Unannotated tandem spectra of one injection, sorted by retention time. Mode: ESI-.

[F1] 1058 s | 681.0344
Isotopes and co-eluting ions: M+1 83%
- > 20 %: 51.909; 61.008; 61.011; 96.968; 101.907; 164.139; 325.651; 492.978; 578.235; 681.034

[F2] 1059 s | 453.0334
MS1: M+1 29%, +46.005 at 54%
- > 20 %: 112.985; 143.010; 213.014; 453.034
- ≤ 20 %: 61.016; 79.979; 276.216; 383.028; 398.321; 401.714

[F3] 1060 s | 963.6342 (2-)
- > 20 %: 210.016; 224.655; 225.187; 227.201; 849.531
- ≤ 20 %: 150.599; 177.682; 213.992; 251.924; 268.898; 439.950

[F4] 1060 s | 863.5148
- > 20 %: 61.007; 68.076; 213.014; 296.797; 306.751; 315.136; 442.478; 582.329; 680.975

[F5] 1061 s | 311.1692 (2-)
- > 20 %: 311.169
- ≤ 20 %: 50.202; 51.078; 54.073; 60.729; 65.115; 75.190; 92.817; 171.190; 183.011; 184.018; 217.033; 280.934; 290.984

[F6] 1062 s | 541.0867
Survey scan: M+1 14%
- > 20 %: 213.014; 215.098; 497.096
- ≤ 20 %: 60.922; 60.925; 195.023; 215.073

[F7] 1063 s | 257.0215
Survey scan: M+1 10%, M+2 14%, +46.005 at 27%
- > 20 %: 213.014; 257.025
- ≤ 20 %: 113.950; 125.001; 147.188; 168.905; 216.989; 217.942; 228.990

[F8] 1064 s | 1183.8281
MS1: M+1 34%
- > 20 %: 186.011; 199.025; 461.021; 941.638; 1183.818

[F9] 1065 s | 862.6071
- > 20 %: 61.006; 61.009; 134.006; 206.946; 213.015; 221.975; 363.275; 540.233

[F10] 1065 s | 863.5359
- > 20 %: 61.009; 127.827; 173.933; 183.192; 213.014; 302.192; 314.824; 420.216

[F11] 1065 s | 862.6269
- > 20 %: 213.014; 435.023
- ≤ 20 %: 174.008; 193.008; 231.026; 257.005; 302.189; 302.718; 347.009; 367.017; 387.024; 405.016; 434.028; 682.036

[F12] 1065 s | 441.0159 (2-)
- > 20 %: 215.663; 441.017
- ≤ 20 %: 51.904; 60.836; 63.454; 76.677; 77.623; 96.959; 135.836; 214.364; 215.688; 302.351

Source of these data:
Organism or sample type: Mus musculus
MS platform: Thermo Q Exactive HF-X Orbitrap
Material: liver
Method: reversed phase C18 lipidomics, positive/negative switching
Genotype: wild type
Strain: C57BL/6J
Extract: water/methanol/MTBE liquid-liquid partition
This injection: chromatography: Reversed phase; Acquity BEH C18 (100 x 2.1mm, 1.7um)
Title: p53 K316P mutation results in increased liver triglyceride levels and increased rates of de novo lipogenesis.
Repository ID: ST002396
